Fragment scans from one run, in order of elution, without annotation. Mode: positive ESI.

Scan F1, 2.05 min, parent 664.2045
peak|mass|intensity
1|137.021|24
2|188.107|27
3|191.031|80
4|207.026|167
5|210.089|999
6|211.091|125
7|228.100|890
8|229.102|83
9|278.080|23
10|296.089|67
11|301.071|28
12|323.055|31
13|324.121|157
14|342.129|196
15|368.110|151
16|369.113|29
17|386.121|887
18|387.124|178

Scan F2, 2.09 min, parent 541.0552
peak|mass|intensity
1|92.049|59
2|108.044|162
3|116.028|38
4|156.011|999
5|157.015|60
6|271.032|631
7|272.034|73

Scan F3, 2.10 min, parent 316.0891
peak|mass|intensity
1|68.050|26
2|92.049|43
3|108.044|177
4|116.028|64
5|156.011|999
6|157.015|68
7|271.032|580
8|272.034|79

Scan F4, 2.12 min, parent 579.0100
peak|mass|intensity
1|58.995|32
2|156.012|55
3|271.031|34
4|272.001|59
5|290.012|117
6|301.073|44
7|308.985|62
8|326.989|132
9|345.000|999
10|346.002|134
11|363.010|162
12|503.955|45
13|579.006|202

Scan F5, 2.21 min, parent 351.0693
peak|mass|intensity
1|90.977|70
2|173.095|170
3|205.085|624
4|206.088|82
5|287.107|34
6|351.069|999

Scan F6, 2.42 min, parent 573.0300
peak|mass|intensity
1|68.050|29
2|92.050|70
3|108.044|226
4|109.048|40
5|132.014|21
6|156.011|999
7|157.015|202
8|158.007|134
9|285.020|117
10|286.024|94
11|287.017|460
12|288.020|117
13|289.014|33

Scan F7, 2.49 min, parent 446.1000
peak|mass|intensity
1|61.043|20
2|97.861|23
3|104.057|26
4|162.091|32
5|225.137|24
6|241.132|35
7|253.134|93
8|254.140|131
9|269.130|37
10|285.124|33
11|286.131|204
12|324.215|24
13|423.080|21
14|446.105|999

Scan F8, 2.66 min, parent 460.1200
peak|mass|intensity
1|57.930|53
2|64.978|66
3|81.971|51
4|92.116|57
5|108.054|58
6|164.168|69
7|181.057|63
8|204.998|70
9|266.319|68
10|269.129|80
11|286.291|67
12|429.102|928
13|430.106|355
14|460.120|999

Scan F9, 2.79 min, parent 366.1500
peak|mass|intensity
1|70.065|49
2|86.060|328
3|90.977|650
4|98.060|987
5|119.049|71
6|147.044|228
7|175.039|939
8|176.042|73
9|217.107|67
10|221.082|93
11|249.075|113
12|260.092|606
13|261.095|73
14|306.133|232
15|334.128|999
16|334.742|54
17|335.133|294
18|366.154|101

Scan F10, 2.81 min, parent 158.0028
peak|mass|intensity
1|55.935|352
2|70.958|31
3|72.081|40
4|72.937|59
5|73.945|21
6|78.997|102
7|88.969|116
8|90.948|83
9|90.977|51
10|97.008|330
11|98.096|32
12|105.935|32
13|106.992|455
14|107.950|68
15|115.964|41
16|123.945|21
17|125.003|999
18|125.961|98
19|128.951|416
20|135.945|220
21|146.961|280
22|153.956|149

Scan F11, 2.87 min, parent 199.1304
peak|mass|intensity
1|55.935|193
2|70.958|32
3|74.097|378
4|88.969|222
5|90.948|63
6|97.007|54
7|100.076|120
8|106.992|311
9|107.950|110
10|125.003|552
11|125.961|127
12|128.951|999
13|135.945|347
14|146.961|589
15|153.956|168
16|158.003|317
17|158.961|374
18|170.177|32
19|174.985|29
20|176.013|185
21|176.970|140
22|199.131|487

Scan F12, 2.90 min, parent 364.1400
peak|mass|intensity
1|57.070|361
2|90.977|342
3|91.929|61
4|102.963|54
5|149.023|105
6|176.108|263
7|204.103|69
8|222.113|68
9|250.107|103
10|272.089|102
11|290.103|99
12|317.122|104
13|364.140|999

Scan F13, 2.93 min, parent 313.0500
peak|mass|intensity
1|58.066|999
2|84.960|30
3|90.977|21
4|122.071|25
5|124.087|305
6|126.010|21
7|142.005|167
8|189.973|201
9|204.044|985
10|205.046|34
11|211.098|66
12|248.901|64
13|266.911|59
14|268.097|28
15|294.185|66
16|313.051|646

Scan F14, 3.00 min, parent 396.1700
peak|mass|intensity
1|176.107|331
2|194.081|61
3|204.102|774
4|222.112|445
5|232.096|66
6|250.107|125
7|350.125|136
8|364.139|474
9|365.143|80
10|378.154|225
11|383.421|78
12|390.013|62
13|396.165|999

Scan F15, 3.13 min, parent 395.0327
peak|mass|intensity
1|349.027|99
2|352.015|59
3|355.046|119
4|367.039|877
5|368.043|148
6|370.026|110
7|385.049|999
8|386.052|169
9|395.037|27

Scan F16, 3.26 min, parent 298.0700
peak|mass|intensity
1|57.070|44
2|69.998|43
3|84.960|111
4|96.044|54
5|132.138|51
6|136.076|232
7|143.124|53
8|158.928|88
9|176.938|64
10|177.975|58
11|184.043|448
12|199.073|63
13|204.933|79
14|214.917|97
15|231.081|56
16|232.928|999
17|250.938|525
18|298.074|97

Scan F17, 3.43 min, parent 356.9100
peak|mass|intensity
1|80.948|55
2|90.977|999
3|220.935|580
4|288.921|216
5|328.922|43

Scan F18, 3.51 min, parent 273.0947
peak|mass|intensity
1|77.108|83
2|84.960|409
3|90.977|98
4|158.928|153
5|166.995|135
6|172.112|144
7|176.108|107
8|176.939|120
9|188.107|293
10|192.911|129
11|200.107|984
12|202.086|106
13|204.103|128
14|204.933|173
15|208.956|95
16|214.918|110
17|228.102|832
18|229.106|101
19|232.927|999
20|244.097|309
21|250.939|381
22|273.095|459

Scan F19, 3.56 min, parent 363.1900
peak|mass|intensity
1|57.070|93
2|80.948|20
3|90.977|145
4|149.023|69
5|158.965|22
6|200.107|27
7|228.102|28
8|232.928|23
9|272.091|612
10|272.121|22
11|273.094|115
12|290.102|999
13|291.105|195
14|318.135|24

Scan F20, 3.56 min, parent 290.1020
peak|mass|intensity
1|84.960|27
2|90.977|999
3|200.107|87
4|220.935|215
5|228.102|110
6|244.097|25
7|248.904|25
8|272.091|525
9|273.095|112
10|290.102|969

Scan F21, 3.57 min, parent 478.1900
peak|mass|intensity
1|70.906|56
2|80.948|104
3|154.990|67
4|162.840|61
5|270.827|63
6|291.149|127
7|292.157|724
8|293.162|123
9|323.140|240
10|347.356|60
11|478.190|999

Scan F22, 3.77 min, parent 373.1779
peak|mass|intensity
1|90.977|28
2|282.076|235
3|283.079|46
4|300.086|999
5|301.089|177
6|328.117|159
7|329.120|34

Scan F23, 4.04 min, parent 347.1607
peak|mass|intensity
1|80.948|275
2|90.977|108
3|138.010|21
4|220.936|24
5|256.060|574
6|257.064|120
7|258.722|20
8|273.062|22
9|274.071|999
10|275.074|145
11|279.091|28
12|281.078|22
13|302.102|82
14|329.182|20

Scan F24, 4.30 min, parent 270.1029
peak|mass|intensity
1|67.071|167
2|80.948|947
3|85.065|197
4|95.036|183
5|95.086|232
6|124.089|199
7|135.003|218
8|213.110|738
9|270.102|999

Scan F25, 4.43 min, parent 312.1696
peak|mass|intensity
1|57.070|24
2|84.960|36
3|90.976|21
4|156.011|33
5|156.077|91
6|191.863|20
7|192.911|41
8|210.092|77
9|220.906|35
10|230.077|21
11|238.088|27
12|248.900|178
13|266.081|999
14|266.911|84
15|267.084|215
16|267.113|994
17|268.116|185
18|284.091|470
19|285.095|98

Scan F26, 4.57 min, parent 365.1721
peak|mass|intensity
1|64.026|58
2|65.048|64
3|80.948|151
4|90.977|269
5|122.913|89
6|282.904|94
7|315.005|93
8|365.172|999

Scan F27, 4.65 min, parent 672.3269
peak|mass|intensity
1|268.096|999
2|269.100|154
3|286.107|150
4|287.110|22
5|314.138|339
6|315.141|62

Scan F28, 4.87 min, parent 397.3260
peak|mass|intensity
1|66.092|25
2|80.948|52
3|90.977|54
4|229.757|27
5|315.804|27
6|379.314|999
7|380.317|280
8|397.324|310

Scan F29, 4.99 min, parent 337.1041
peak|mass|intensity
1|80.948|12
2|337.104|999

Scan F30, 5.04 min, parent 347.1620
peak|mass|intensity
1|80.948|232
2|90.977|145
3|150.149|34
4|172.943|68
5|256.819|41
6|341.132|73
7|347.161|999

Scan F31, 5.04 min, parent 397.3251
peak|mass|intensity
1|357.148|30
2|379.314|999
3|380.316|422
4|397.325|386

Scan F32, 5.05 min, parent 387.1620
peak|mass|intensity
1|56.965|53
2|59.980|52
3|78.944|48
4|89.060|145
5|124.990|59
6|133.085|79
7|136.922|114
8|154.933|426
9|160.140|54
10|172.943|837
11|190.953|633
12|323.121|459
13|324.120|64
14|341.131|999
15|342.134|138

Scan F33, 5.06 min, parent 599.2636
peak|mass|intensity
1|51.919|37
2|85.001|46
3|101.060|112
4|142.939|202
5|311.126|999
6|314.355|51
7|358.666|53
8|420.859|49

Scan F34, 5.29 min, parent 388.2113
peak|mass|intensity
1|80.948|63
2|89.060|197
3|90.977|279
4|105.034|75
5|133.086|64
6|162.084|47
7|163.075|999
8|164.079|79
9|184.889|75
10|278.072|59
11|280.035|51
12|323.149|50

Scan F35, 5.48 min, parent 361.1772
peak|mass|intensity
1|51.909|51
2|57.070|62
3|80.948|446
4|90.977|361
5|129.019|63
6|158.963|66
7|184.889|518
8|310.797|72
9|318.026|70
10|321.224|127
11|325.313|73
12|345.682|69
13|361.177|999

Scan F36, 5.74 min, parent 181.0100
peak|mass|intensity
1|82.029|87
2|98.060|40
3|98.961|84
4|111.969|41
5|114.956|47
6|116.972|999
7|122.071|50
8|123.055|68
9|125.972|67
10|136.087|55
11|138.066|44
12|139.087|65
13|139.098|173
14|139.123|42
15|139.988|896
16|140.082|164
17|140.996|187
18|141.066|76
19|148.962|68
20|164.082|438
21|165.086|40
22|171.978|43

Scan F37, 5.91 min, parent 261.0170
peak|mass|intensity
1|67.029|45
2|72.913|43
3|90.928|46
4|91.929|79
5|107.060|246
6|123.134|45
7|136.087|68
8|148.087|84
9|150.065|47
10|152.984|71
11|170.995|242
12|176.000|372
13|194.011|999
14|201.077|206
15|216.102|60
16|219.990|70
17|238.000|360
18|244.120|46

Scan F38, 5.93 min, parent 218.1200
peak|mass|intensity
1|126.066|37
2|135.056|25
3|135.066|29
4|135.927|260
5|136.051|77
6|149.072|24
7|153.937|440
8|160.088|28
9|162.092|23
10|171.948|56
11|174.103|21
12|175.098|75
13|176.080|111
14|176.095|35
15|176.953|63
16|177.077|120
17|177.102|27
18|177.115|35
19|178.097|21
20|201.077|27
21|202.098|35
22|218.118|999

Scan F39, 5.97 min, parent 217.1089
peak|mass|intensity
1|83.061|39
2|104.046|43
3|133.930|491
4|134.071|186
5|135.066|34
6|135.926|483
7|136.051|110
8|147.851|28
9|151.941|774
10|153.937|999
11|159.094|29
12|169.952|104
13|171.948|62
14|174.102|34
15|174.957|116
16|175.098|132
17|176.081|235
18|176.953|125
19|177.078|130
20|200.082|45
21|214.228|32
22|217.110|431

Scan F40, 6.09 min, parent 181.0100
peak|mass|intensity
1|57.935|39
2|98.961|85
3|114.956|40
4|115.964|23
5|116.972|999
6|117.980|25
7|125.972|59
8|132.967|23
9|139.098|38
10|139.988|860
11|140.082|35
12|140.996|193
13|141.066|30
14|148.962|59
15|164.082|105
16|171.978|54

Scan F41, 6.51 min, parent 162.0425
peak|mass|intensity
1|98.000|27
2|110.005|999
3|114.956|67
4|114.980|363
5|115.964|57
6|116.972|35
7|118.015|124
8|119.010|562
9|120.055|45
10|121.016|644
11|121.076|42
12|122.070|105
13|122.084|116
14|132.991|738
15|133.974|36
16|134.986|60
17|139.027|616
18|140.959|36
19|150.123|28
20|156.991|31
21|157.986|279
22|162.043|723

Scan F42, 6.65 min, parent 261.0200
peak|mass|intensity
1|107.060|21
2|128.984|23
3|136.087|22
4|152.000|62
5|152.985|143
6|156.980|27
7|170.995|233
8|176.001|311
9|194.011|999
10|195.014|102
11|201.078|27
12|202.985|23
13|214.985|29
14|219.991|30
15|238.001|314
16|239.006|21
17|261.017|24

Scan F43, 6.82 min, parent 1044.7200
peak|mass|intensity
1|91.057|650
2|105.073|118
3|147.120|791
4|156.817|70
5|213.007|152
6|214.986|105
7|217.198|131
8|227.124|67
9|229.002|449
10|247.012|89
11|267.091|107
12|281.105|76
13|433.299|999
14|434.294|223
15|499.776|82

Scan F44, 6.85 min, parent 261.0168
peak|mass|intensity
1|107.060|23
2|128.985|35
3|132.991|24
4|152.000|25
5|152.984|130
6|156.980|26
7|170.995|241
8|171.998|30
9|176.000|506
10|177.004|26
11|178.988|32
12|184.974|28
13|194.011|999
14|195.014|99
15|201.077|42
16|202.097|23
17|214.986|41
18|217.026|35
19|219.991|79
20|238.001|323
21|239.005|35

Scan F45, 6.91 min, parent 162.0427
peak|mass|intensity
1|101.000|30
2|109.010|81
3|110.005|999
4|111.003|96
5|114.956|93
6|114.980|339
7|115.964|46
8|116.972|47
9|117.980|32
10|118.015|48
11|119.010|546
12|119.060|48
13|121.016|482
14|122.071|130
15|122.084|87
16|132.991|626
17|133.975|53
18|134.986|54
19|139.027|569
20|157.986|278
21|159.982|34
22|162.043|553

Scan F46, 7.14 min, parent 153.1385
peak|mass|intensity
1|78.999|73
2|79.997|45
3|88.004|999
4|89.002|612
5|90.001|84
6|97.010|370
7|98.007|203
8|100.014|195
9|101.011|170
10|110.071|105
11|111.020|140
12|112.018|103
13|115.964|165
14|116.972|45
15|117.959|83
16|124.087|47
17|126.066|71
18|133.975|98
19|135.970|53
20|138.980|84
21|140.975|52
22|153.139|489

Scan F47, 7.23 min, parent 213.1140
peak|mass|intensity
1|66.090|11
2|88.076|24
3|116.937|13
4|121.957|15
5|129.048|69
6|130.061|57
7|145.043|76
8|172.072|26
9|172.086|11
10|173.082|18
11|195.131|26
12|196.134|13
13|197.111|20
14|213.113|999

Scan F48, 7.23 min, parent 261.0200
peak|mass|intensity
1|58.066|40
2|71.964|35
3|90.977|38
4|94.065|41
5|152.984|64
6|170.995|212
7|176.000|543
8|177.003|53
9|184.975|78
10|194.011|999
11|195.014|160
12|238.001|390

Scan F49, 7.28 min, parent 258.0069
peak|mass|intensity
1|87.977|999
2|90.976|39
3|104.008|832
4|105.003|62
5|107.060|154
6|124.087|38
7|144.978|30
8|147.014|200
9|155.964|42
10|161.970|119
11|190.020|275
12|217.984|30
13|241.096|58

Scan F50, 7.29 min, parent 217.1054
peak|mass|intensity
1|80.948|393
2|90.977|81
3|133.930|252
4|134.071|69
5|135.092|58
6|135.927|240
7|136.051|43
8|148.087|55
9|151.941|404
10|153.937|346
11|174.102|146
12|175.085|73
13|175.099|358
14|176.082|158
15|176.094|68
16|176.118|170
17|176.953|36
18|177.090|45
19|200.081|44
20|200.118|69
21|201.114|38
22|217.105|999

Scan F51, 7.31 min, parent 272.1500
peak|mass|intensity
1|64.978|32
2|113.016|17
3|124.087|39
4|135.002|20
5|148.086|24
6|149.071|63
7|162.998|26
8|188.096|15
9|189.114|23
10|190.097|29
11|229.144|20
12|230.140|514
13|231.124|229
14|231.142|34
15|232.069|249
16|272.150|999

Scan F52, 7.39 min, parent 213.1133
peak|mass|intensity
1|88.076|6
2|118.946|7
3|129.048|69
4|130.061|29
5|131.027|11
6|145.043|89
7|145.167|5
8|170.082|7
9|172.072|11
10|172.087|9
11|173.082|8
12|179.101|8
13|195.132|42
14|197.110|33
15|213.114|999

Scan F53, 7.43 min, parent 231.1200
peak|mass|intensity
1|83.061|453
2|87.977|162
3|90.977|222
4|104.008|228
5|107.060|189
6|118.949|146
7|119.957|130
8|120.949|77
9|120.965|102
10|121.973|136
11|130.025|78
12|136.960|92
13|148.087|402
14|149.071|230
15|150.066|999
16|162.998|428
17|165.962|298
18|167.962|130
19|189.114|131
20|190.097|237
21|212.129|81
22|231.123|957

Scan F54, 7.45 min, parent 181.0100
peak|mass|intensity
1|57.935|44
2|59.061|23
3|97.076|24
4|98.961|75
5|114.956|37
6|115.964|27
7|116.972|999
8|117.980|28
9|122.071|24
10|125.972|58
11|132.967|27
12|138.103|74
13|139.087|29
14|139.098|51
15|139.988|855
16|140.082|79
17|140.996|168
18|141.066|39
19|148.962|61
20|164.082|48
21|171.978|40

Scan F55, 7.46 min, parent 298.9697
peak|mass|intensity
1|64.978|37
2|87.977|246
3|89.060|141
4|90.977|407
5|104.008|145
6|133.086|52
7|147.014|40
8|162.998|999
9|163.057|23
10|164.002|29
11|184.889|180
12|190.019|58
13|190.839|22
14|230.987|86
15|259.117|25

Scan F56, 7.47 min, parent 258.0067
peak|mass|intensity
1|80.948|57
2|87.977|999
3|90.977|66
4|104.008|812
5|105.003|86
6|147.014|160
7|148.009|43
8|190.020|183

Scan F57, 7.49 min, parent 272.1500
peak|mass|intensity
1|61.938|10
2|64.978|18
3|124.087|40
4|135.003|21
5|148.087|53
6|149.070|26
7|162.998|58
8|167.947|11
9|184.889|19
10|204.986|11
11|225.109|11
12|230.140|438
13|231.088|18
14|231.124|245
15|231.144|57
16|232.070|178
17|232.126|17
18|272.150|999

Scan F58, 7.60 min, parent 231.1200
peak|mass|intensity
1|83.061|303
2|87.977|178
3|90.977|290
4|104.008|259
5|107.060|177
6|118.949|103
7|119.957|47
8|120.949|43
9|121.973|103
10|130.024|52
11|136.959|67
12|148.087|387
13|149.071|256
14|149.082|72
15|150.066|693
16|162.998|478
17|165.963|209
18|167.962|124
19|189.114|173
20|190.097|276
21|212.129|90
22|231.123|999

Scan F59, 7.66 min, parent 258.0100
peak|mass|intensity
1|59.061|23
2|62.982|24
3|80.948|400
4|87.977|999
5|90.977|250
6|104.008|777
7|105.004|122
8|124.087|67
9|147.014|178
10|148.009|25
11|155.964|22
12|175.098|20
13|176.082|47
14|190.020|216
15|200.119|20
16|215.129|21

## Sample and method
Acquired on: Q Exactive
Preparation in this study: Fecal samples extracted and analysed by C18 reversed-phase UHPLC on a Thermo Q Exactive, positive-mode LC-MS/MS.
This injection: material: standard mix; run type: standard
Dataset: ONR MouseStudy
Tags: Sleep Disruption
